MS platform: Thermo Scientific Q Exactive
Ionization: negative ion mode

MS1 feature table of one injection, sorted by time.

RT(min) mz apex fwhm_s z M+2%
1.98 283.111 2.6e5 9 - -
1.99 252.471 8.0e5 8 - -
1.99 504.946 3.0e5 7 - -
1.99 316.117 2.6e5 10 - -
1.99 315.137 2.2e5 10 - -
2.00 263.166 2.3e5 10 1 -
2.00 253.966 6.6e5 8 2 -
2.00 308.120 2.4e5 9 - -
2.00 506.942 2.2e5 8 - -
2.00 323.169 1.8e5 10 - -
2.01 385.132 6.4e5 12 1 -
2.01 471.168 1.7e5 14 - -
2.01 316.135 1.7e5 6 2 -
2.02 321.175 1.2e6 9 - -
2.02 261.150 1.8e5 11 - -
2.02 839.488 1.8e5 8 1 -
2.03 235.098 2.7e5 11 - -
2.03 228.913 2.5e5 11 - -
2.04 314.976 2.6e5 13 - -
2.04 157.901 2.0e5 14 - -
2.04 221.046 4.0e5 10 - -
2.04 841.503 3.3e5 9 1 -
2.04 230.013 2.3e5 10 - -
2.04 148.907 2.3e5 24 - -
2.04 235.061 2.0e5 13 - -
2.04 182.010 1.9e5 12 - -
2.04 359.116 1.8e5 14 - -
2.04 307.159 1.8e5 9 - -
2.04 300.081 1.8e5 12 - -
2.05 322.178 1.8e5 9 - -
2.05 269.213 2.3e5 14 - -
2.05 277.185 2.2e5 8 - -
2.06 299.078 1.2e6 14 - -
2.07 291.615 5.6e5 6 - -
2.07 193.087 4.7e5 11 - -
2.07 239.014 1.8e5 11 - -
2.07 195.030 4.1e5 12 - -
2.08 293.631 7.2e5 5 2 -
2.08 283.083 1.4e6 10 - -
2.08 292.623 1.2e6 5 2 -
2.08 397.333 8.7e5 13 1 -
2.08 432.222 7.2e5 7 1 -
2.08 285.615 6.6e5 5 2 -
2.08 223.134 5.7e5 9 - -
2.08 299.095 5.6e5 10 1 -
2.08 292.116 1.8e5 5 - -
2.09 286.623 1.4e6 6 2 -
2.09 551.269 2.7e5 9 - -
2.09 280.613 2.0e5 5 - -
2.09 221.119 1.8e5 11 - -
2.10 169.014 3.6e5 10 - -
2.11 284.086 2.0e5 9 - -
2.11 411.349 4.2e5 11 1 -
2.11 207.066 3.3e5 10 - -
2.11 268.998 3.0e5 15 - -
2.11 553.284 2.4e5 8 - -
2.11 361.151 2.0e5 10 - -
2.12 193.051 1.2e6 7 1 -
2.12 278.607 8.3e5 5 2 -
2.12 280.623 4.8e5 5 2 -
2.12 313.275 2.6e5 8 - -
2.13 262.096 1.7e5 4 - -
2.14 497.168 1.2e6 5 1 8
2.14 249.078 7.0e5 5 2 -
2.14 356.289 4.3e5 11 - -
2.14 241.574 3.4e5 7 2 -
2.14 121.066 2.1e5 8 - -
2.14 179.035 1.0e6 7 1 -
2.14 255.088 8.5e5 5 2 -
2.14 239.129 8.0e5 11 - -
2.14 257.213 4.8e5 8 - -
2.14 483.152 1.8e5 5 - -
2.15 207.012 1.8e5 6 - -
2.16 172.025 2.7e5 7 - -
2.16 234.065 2.9e5 5 - -
2.17 106.041 3.1e5 2 - -
2.18 247.073 1.7e5 4 - -
2.18 369.301 1.1e6 8 1 -
2.18 430.333 9.4e5 5 1 -
2.18 817.503 6.0e5 7 1 -
2.18 372.222 2.4e5 3 - -
2.18 285.244 2.2e5 6 - -
2.18 163.487 2.2e5 3 - -
2.18 269.132 1.7e5 8 - -
2.19 794.505 2.8e5 7 - -
2.20 414.306 1.7e5 2 - -
2.20 819.516 2.3e5 5 1 -
2.21 465.431 5.0e5 6 1 -
2.21 465.395 4.0e5 5 - -
2.21 296.112 3.8e5 5 - -
2.21 402.302 3.7e5 6 - -
2.21 437.400 3.4e5 5 - -
2.21 440.318 2.6e5 3 - -
2.21 300.620 2.4e5 8 - -
2.21 493.427 2.2e5 6 - -
2.21 294.602 2.0e5 2 - -
2.21 793.503 6.9e5 6 - -
2.21 285.062 4.5e5 11 - -
2.21 473.165 3.3e5 5 - -
2.21 342.237 2.8e5 4 - -
2.21 551.468 2.7e5 4 - -
2.21 115.921 2.1e5 5 - -
2.21 449.364 2.0e5 3 - -
2.22 137.024 6.7e5 5 - -
2.22 283.244 6.5e5 2 - -
2.22 795.518 4.5e5 7 1 -
2.22 181.087 4.3e5 6 - -
2.22 416.318 3.9e5 5 - -
2.22 400.279 3.3e5 4 - -
2.22 233.155 3.1e5 6 - -
2.22 307.119 3.0e5 4 - -
2.22 397.151 2.7e5 5 - -
2.22 387.276 2.4e5 5 - -
2.22 311.078 1.8e5 7 - -
2.22 398.300 1.8e5 4 - -
2.22 413.146 1.8e5 4 - -
2.22 381.156 1.7e5 4 - -
2.22 359.172 1.7e5 3 - -
2.22 655.474 1.1e6 3 1 -
2.22 246.008 1.1e6 8 - -
2.22 743.488 4.7e5 6 - -
2.22 327.004 3.9e5 4 - -
2.22 325.217 3.3e5 5 - -
2.22 381.374 3.2e5 4 - -
2.22 379.358 2.6e5 5 - -
2.22 511.437 2.5e5 3 - -
2.22 386.238 2.2e5 2 - -
2.22 384.284 1.8e5 7 - -
2.23 351.327 6.6e5 6 - -
2.23 394.333 3.5e5 5 - -
2.23 327.465 3.5e5 2 - -
2.23 409.369 2.1e5 4 - -
2.23 324.115 1.8e5 4 - -
2.23 195.139 1.7e5 9 - -
2.23 215.165 1.4e6 6 - -
2.23 295.610 1.3e6 7 - -
2.23 423.221 4.4e5 4 - -
2.23 383.208 2.0e5 4 - -
2.23 425.255 1.7e5 6 - -
2.23 287.150 1.7e5 2 - -
2.24 303.064 1.1e6 2 - -
2.24 395.353 1.1e6 5 - -
2.24 347.135 3.5e5 6 - -
2.24 767.488 3.2e5 5 - -
2.24 655.306 2.7e5 4 - -
2.24 285.134 2.7e5 7 - -
2.24 415.234 2.5e5 5 - -
2.24 452.383 2.0e5 6 - -
2.24 335.296 9.5e5 5 - -
2.24 277.145 9.4e5 7 1 -
2.24 325.312 9.4e5 5 1 -
2.24 359.296 7.1e5 5 - -
2.24 223.098 6.9e5 5 - -
2.24 382.332 5.7e5 4 1 -
2.24 393.374 3.0e5 5 - -
2.24 225.077 2.8e5 4 - -
2.24 744.491 2.6e5 3 - -
2.24 329.161 2.4e5 6 - -
2.24 783.482 2.4e5 4 - -
2.24 369.228 2.4e5 5 - -
2.24 295.192 2.2e5 2 - -
2.24 241.145 2.2e5 4 - -
2.24 565.448 1.8e5 3 - -
2.24 553.448 1.8e5 4 - -
2.25 340.330 1.3e6 5 - -
2.25 169.087 1.2e6 5 - -
2.25 357.280 9.8e5 4 1 -
2.25 333.280 9.7e5 5 - -
2.25 423.349 9.3e5 5 - -
2.25 368.317 7.3e5 5 - -
2.25 469.390 6.9e5 2 - -
2.25 772.519 6.7e5 7 - -
2.25 243.197 6.5e5 4 - -
2.25 633.488 6.5e5 2 - -
2.25 229.072 3.7e5 2 - -
2.25 392.317 3.6e5 4 - -
2.25 481.426 3.3e5 5 - -
2.25 668.282 3.0e5 2 - -
2.25 215.093 2.6e5 8 - -
2.25 371.135 2.6e5 7 - -
2.25 281.140 2.5e5 3 - -
2.25 273.099 2.4e5 6 - -
2.25 471.296 2.2e5 3 - -
2.25 245.067 2.1e5 7 - -
2.25 342.247 2.0e5 2 - -
2.25 451.380 7.3e5 6 - -
2.25 509.421 7.3e5 6 1 -
2.25 745.502 7.2e5 6 - -
2.25 627.275 3.9e5 5 - -
2.25 479.411 3.9e5 6 - -
2.25 369.321 3.6e5 2 - -
2.25 363.210 3.2e5 4 - -
2.25 356.253 3.1e5 4 - -
2.25 467.302 3.0e5 3 - -
2.25 748.521 3.0e5 4 - -
2.25 495.369 2.9e5 5 - -
2.25 507.406 2.7e5 5 - -
2.25 551.432 2.7e5 6 - -
2.25 523.364 2.5e5 3 - -
2.25 390.250 2.4e5 3 - -
2.25 567.428 1.9e5 3 - -
2.26 607.474 1.5e6 3 1 -
2.26 437.364 8.8e5 6 1 -
2.26 609.488 5.3e5 3 - -
2.26 493.390 4.8e5 7 - -
2.26 581.551 4.6e5 2 - -
2.26 356.268 4.1e5 5 - -
2.26 614.524 3.9e5 2 - -
2.26 306.243 3.5e5 5 - -
2.26 379.322 3.3e5 2 - -
2.26 495.406 3.2e5 5 - -
2.26 649.614 3.0e5 3 - -
2.26 385.236 2.9e5 2 - -
2.26 201.077 2.8e5 6 - -
2.26 367.176 2.4e5 6 - -
2.26 425.218 2.3e5 6 - -
2.26 229.181 1.1e6 10 - -
2.26 654.303 8.7e5 10 - -
2.26 303.438 6.1e5 3 - -
2.26 284.452 5.8e5 1 - -
2.26 281.104 4.8e5 3 - -
2.26 345.291 3.3e5 3 - -
2.27 367.322 6.9e5 5 - -
2.27 593.551 6.5e5 2 - -
2.27 284.121 4.3e5 2 - -
2.27 459.345 4.2e5 2 - -
2.27 304.404 4.0e5 3 - -
2.27 268.091 3.8e5 5 - -
2.27 421.333 3.2e5 4 - -
2.27 73.250 1.8e5 2 - -
2.27 747.518 6.8e5 8 - -
2.27 303.030 6.8e5 3 - -
2.27 591.536 5.9e5 3 - -
2.27 465.359 5.0e5 6 - -
2.27 156.996 4.8e5 4 - -
2.27 315.233 4.1e5 2 - -
2.27 424.352 3.9e5 4 - -
2.27 194.906 3.9e5 2 - -
2.27 289.093 3.8e5 5 - -
2.27 539.396 3.5e5 2 - -
2.27 495.442 3.4e5 2 - -
2.28 286.604 9.2e5 5 - -
2.28 613.521 7.5e5 4 - -
2.28 481.390 6.9e5 6 - -
2.28 399.221 6.4e5 6 - -
2.28 455.375 5.6e5 4 - -
2.28 495.333 5.4e5 9 - -
2.28 592.364 4.0e5 4 - -
2.28 365.269 1.5e6 6 - -
2.28 126.905 7.5e5 2 - -
2.28 273.062 6.6e5 3 - -
2.28 283.629 6.5e5 4 - -
2.28 231.051 6.4e5 13 - -
2.28 225.113 6.0e5 9 - -
2.28 267.124 5.0e5 3 - -
2.28 328.258 4.5e5 1 - -
2.28 263.130 4.3e5 5 - -
2.28 797.534 4.2e5 7 - -
2.28 507.369 3.5e5 5 - -
2.28 96.960 3.5e5 3 - -
2.29 388.156 1.4e6 9 - -
2.29 585.489 1.2e6 4 1 -
2.29 583.474 1.1e6 3 1 -
2.29 253.108 1.0e6 6 - -
2.29 379.286 6.3e5 6 - -
2.29 209.118 5.1e5 5 - -
2.29 446.328 4.8e5 4 - -
2.29 480.280 4.6e5 3 - -
2.29 457.281 3.8e5 2 - -
2.29 553.375 3.7e5 2 - -
2.29 559.474 1.4e6 4 1 -
2.29 626.271 1.2e6 9 - -
2.29 451.343 9.7e5 6 - -
2.29 589.519 8.9e5 5 - -
2.29 319.242 7.4e5 5 - -
2.29 377.237 7.0e5 5 - -
2.29 509.385 6.5e5 6 - -
2.29 282.900 6.4e5 5 - -
2.29 553.520 6.4e5 4 - -
2.29 453.323 5.5e5 7 - -
2.29 185.082 4.5e5 5 - -
2.29 325.094 4.2e5 13 - -
2.30 255.391 1.3e6 2 - -
2.30 561.490 1.0e6 3 1 -
2.30 467.338 9.8e5 9 - -
2.30 423.312 9.2e5 6 - -
2.30 283.633 6.8e5 6 - -
2.30 328.163 6.7e5 7 - -
2.30 511.400 5.5e5 3 - -
2.30 439.380 5.2e5 6 - -
2.30 282.895 5.0e5 3 - -
2.30 275.202 4.8e5 4 - -
2.30 525.380 4.3e5 13 - -
2.30 469.281 4.2e5 6 - -
2.30 459.224 1.9e5 3 - -
2.30 317.160 1.1e6 8 - -
2.30 512.477 1.0e6 4 - -
2.30 525.488 6.2e5 2 - -
2.30 287.078 4.6e5 11 - -
2.30 187.061 3.8e5 9 - -
2.30 445.208 3.8e5 4 - -
2.30 255.632 3.5e5 3 - -
2.30 156.001 2.0e5 1 - -
2.30 466.193 1.9e5 3 - -
2.31 254.623 1.4e6 4 - -
2.31 403.197 1.4e6 6 - -
2.31 656.425 1.0e6 8 - -
2.31 334.188 4.4e5 2 - -
2.31 465.323 4.3e5 5 - -
2.31 523.400 4.0e5 7 - -
2.31 193.124 2.1e5 3 - -
2.31 413.328 9.8e5 5 - -
2.31 303.405 7.5e5 4 - -
2.31 453.359 6.4e5 6 - -
2.31 143.071 5.6e5 12 - -
2.31 420.224 4.7e5 4 - -
2.31 525.416 4.7e5 6 - -
2.32 439.343 1.1e6 5 - -
2.32 481.353 6.8e5 7 - -
2.32 915.599 6.1e5 7 - -
2.32 375.221 5.9e5 5 - -
2.32 199.025 5.3e5 5 - -
2.32 242.076 5.0e5 5 - -
2.32 411.167 4.3e5 3 - -
2.32 314.206 4.3e5 5 - -
2.32 443.265 3.9e5 3 - -
2.32 342.273 1.4e6 5 - -
2.32 309.170 1.2e6 7 - -
2.32 411.312 1.2e6 9 - -
2.32 279.384 1.2e6 4 - -
2.32 427.344 1.0e6 6 1 -
2.32 281.401 9.6e5 4 - -
2.32 453.395 8.2e5 5 - -
2.32 437.328 7.5e5 2 - -
2.32 448.137 6.5e5 5 - -
2.32 348.203 5.7e5 4 - -
2.32 355.322 5.6e5 4 - -
2.32 581.515 4.7e5 2 - -
2.32 351.255 4.7e5 6 - -
2.32 437.291 4.3e5 6 - -
2.32 279.411 4.2e5 1 - -
2.32 345.228 4.2e5 4 - -
2.32 370.268 4.1e5 6 - -
2.32 383.135 4.1e5 7 - -
2.32 389.159 3.9e5 8 - -
2.32 295.082 3.9e5 12 - -
2.33 395.244 1.3e6 13 - -
2.33 343.228 1.3e6 5 - -
2.33 271.228 8.3e5 4 - -
2.33 919.562 6.7e5 3 1 -
2.33 515.305 6.0e5 10 - -
2.33 354.273 6.0e5 6 - -
2.33 441.359 5.7e5 6 - -
2.33 331.104 4.8e5 5 - -
2.33 279.080 4.8e5 1 - -
2.33 891.531 4.8e5 4 - -
2.33 293.248 4.5e5 2 - -
2.33 409.260 4.5e5 9 - -
2.33 434.240 4.5e5 3 - -
2.33 427.197 4.0e5 4 - -
2.33 273.172 3.7e5 3 - -
2.33 299.250 8.8e5 4 - -
2.33 341.306 8.2e5 5 - -
2.33 337.275 6.4e5 7 - -
2.33 275.046 5.1e5 5 - -
2.33 429.177 3.1e5 9 - -
2.33 415.161 3.1e5 2 - -
2.34 337.239 1.2e6 6 - -
2.34 201.150 1.0e6 4 - -
2.34 146.908 6.8e5 8 - -
2.34 166.051 5.7e5 6 - -
2.34 277.182 4.9e5 5 - -
2.34 467.302 4.8e5 10 - -
2.34 249.150 4.7e5 5 - -
2.34 146.966 3.6e5 2 - -
2.34 342.200 2.9e5 3 - -
2.34 457.317 2.7e5 3 - -
2.34 469.354 6.5e5 8 - -
2.34 299.222 6.4e5 7 - -
2.34 429.249 3.9e5 2 - -
2.34 201.040 3.8e5 4 - -
2.34 384.312 3.5e5 2 - -
2.34 93.035 3.5e5 6 - -
2.34 344.232 3.3e5 2 - -
2.34 446.276 3.2e5 4 - -
2.35 223.171 7.5e5 5 - -
2.35 293.139 6.3e5 6 - -
2.35 511.400 3.6e5 2 - -
2.35 227.056 1.2e6 6 - -
2.35 397.332 8.8e5 6 - -
2.35 255.080 8.0e5 3 - -
2.35 245.139 7.0e5 8 - -
2.35 423.276 5.4e5 7 - -
2.35 317.212 4.5e5 8 - -
2.35 365.234 4.2e5 7 - -
2.35 679.318 3.3e5 4 - -
2.36 319.228 7.0e5 9 - -
2.36 483.370 6.6e5 13 - -
2.36 395.281 6.2e5 7 - -
2.36 259.155 6.0e5 6 - -
